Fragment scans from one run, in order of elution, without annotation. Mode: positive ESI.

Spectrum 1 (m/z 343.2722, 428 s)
mz 184.073; int 999 | mz 264.267; int 620 | mz 265.274; int 182 | mz 86.099; int 83 | mz 185.078; int 76 | mz 124.998; int 66 | mz 123.115; int 50 | mz 85.101; int 42 | mz 165.148; int 39 | mz 239.242; int 38 | mz 256.260; int 38 | mz 260.195; int 35 | mz 163.023; int 32 | mz 96.081; int 31 | mz 77.005; int 27 | mz 186.082; int 26 | mz 257.244; int 25 | mz 247.243; int 24

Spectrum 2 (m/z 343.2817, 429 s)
mz 184.073; int 999 | mz 264.269; int 623 | mz 256.268; int 154 | mz 265.269; int 121 | mz 341.263; int 74 | mz 86.097; int 71 | mz 185.079; int 67 | mz 264.234; int 66 | mz 240.241; int 58 | mz 163.073; int 56 | mz 262.251; int 44 | mz 280.718; int 42 | mz 323.072; int 42 | mz 264.173; int 40 | mz 79.054; int 39 | mz 95.085; int 36 | mz 105.033; int 35 | mz 213.170; int 34

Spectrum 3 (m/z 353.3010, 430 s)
mz 184.073; int 999 | mz 264.269; int 809 | mz 265.275; int 121 | mz 125.001; int 95 | mz 185.079; int 72 | mz 256.265; int 52 | mz 86.097; int 49 | mz 343.786; int 35 | mz 343.289; int 34 | mz 239.234; int 31 | mz 262.253; int 29 | mz 331.296; int 29 | mz 95.085; int 25 | mz 117.068; int 22 | mz 204.154; int 21

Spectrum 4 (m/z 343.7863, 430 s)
mz 184.074; int 999 | mz 264.268; int 420 | mz 265.273; int 142 | mz 86.097; int 81 | mz 163.075; int 70 | mz 185.076; int 66 | mz 95.087; int 49 | mz 256.271; int 47 | mz 164.084; int 46 | mz 327.182; int 34 | mz 185.057; int 31 | mz 99.082; int 30 | mz 262.255; int 30 | mz 287.068; int 30 | mz 343.785; int 28 | mz 123.121; int 27 | mz 125.116; int 27 | mz 219.197; int 27

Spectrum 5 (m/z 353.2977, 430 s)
mz 184.073; int 999 | mz 264.268; int 521 | mz 265.276; int 104 | mz 185.076; int 96 | mz 256.265; int 92 | mz 125.000; int 88 | mz 343.293; int 74 | mz 262.253; int 47 | mz 86.097; int 42 | mz 264.222; int 37 | mz 83.085; int 28 | mz 110.102; int 25 | mz 343.780; int 23 | mz 344.294; int 23 | mz 186.086; int 23 | mz 82.066; int 21 | mz 331.304; int 21

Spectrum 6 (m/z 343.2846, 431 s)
mz 184.074; int 999 | mz 264.270; int 735 | mz 265.273; int 229 | mz 185.079; int 113 | mz 109.102; int 105 | mz 124.998; int 96 | mz 343.289; int 91 | mz 264.229; int 80 | mz 166.063; int 54 | mz 264.051; int 51 | mz 189.137; int 49 | mz 95.019; int 47 | mz 81.058; int 45 | mz 100.095; int 43 | mz 138.868; int 39 | mz 341.192; int 39 | mz 186.083; int 36 | mz 93.069; int 34

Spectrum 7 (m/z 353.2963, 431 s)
mz 184.073; int 999 | mz 264.268; int 589 | mz 265.271; int 121 | mz 125.001; int 69 | mz 86.098; int 52 | mz 185.076; int 46 | mz 343.285; int 38 | mz 184.044; int 26 | mz 331.299; int 22 | mz 239.238; int 21 | mz 256.269; int 21

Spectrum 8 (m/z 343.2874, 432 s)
mz 184.074; int 999 | mz 264.269; int 491 | mz 265.270; int 105 | mz 343.290; int 67 | mz 185.075; int 54 | mz 86.098; int 37 | mz 124.999; int 31 | mz 82.064; int 31 | mz 85.104; int 29 | mz 224.179; int 29 | mz 257.259; int 29 | mz 79.055; int 25 | mz 264.210; int 25 | mz 294.232; int 23 | mz 95.085; int 22 | mz 150.870; int 22 | mz 262.250; int 20

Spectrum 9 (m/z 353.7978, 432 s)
mz 184.074; int 999 | mz 264.270; int 554 | mz 265.271; int 130 | mz 125.001; int 95 | mz 185.078; int 59 | mz 86.097; int 50 | mz 256.262; int 40 | mz 343.781; int 32 | mz 343.286; int 29 | mz 266.283; int 29 | mz 81.073; int 25 | mz 332.299; int 22 | mz 331.310; int 22 | mz 344.291; int 21 | mz 240.236; int 20

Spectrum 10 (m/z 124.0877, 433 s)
mz 124.089; int 999 | mz 84.047; int 101 | mz 116.971; int 82 | mz 99.947; int 57

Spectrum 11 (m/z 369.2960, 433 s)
mz 369.298; int 999 | mz 362.257; int 142 | mz 261.846; int 128 | mz 180.961; int 125 | mz 316.173; int 103 | mz 86.098; int 97 | mz 288.174; int 86 | mz 246.983; int 83 | mz 140.144; int 81 | mz 198.966; int 81 | mz 245.228; int 81 | mz 119.065; int 75 | mz 324.239; int 75 | mz 154.929; int 72 | mz 184.073; int 67 | mz 310.316; int 56 | mz 222.013; int 53 | mz 273.255; int 53

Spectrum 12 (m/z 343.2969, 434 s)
mz 184.072; int 999 | mz 264.269; int 680 | mz 265.272; int 160 | mz 125.000; int 147 | mz 239.234; int 76 | mz 256.263; int 55 | mz 257.269; int 50 | mz 184.129; int 42 | mz 186.075; int 33 | mz 80.050; int 31 | mz 121.100; int 31 | mz 339.724; int 31 | mz 163.077; int 28 | mz 256.234; int 28 | mz 109.100; int 27 | mz 183.797; int 26 | mz 185.070; int 26 | mz 264.211; int 26

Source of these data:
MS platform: impact
Method: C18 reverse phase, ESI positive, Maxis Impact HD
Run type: blank
Project: Malawi Legume Study
Repository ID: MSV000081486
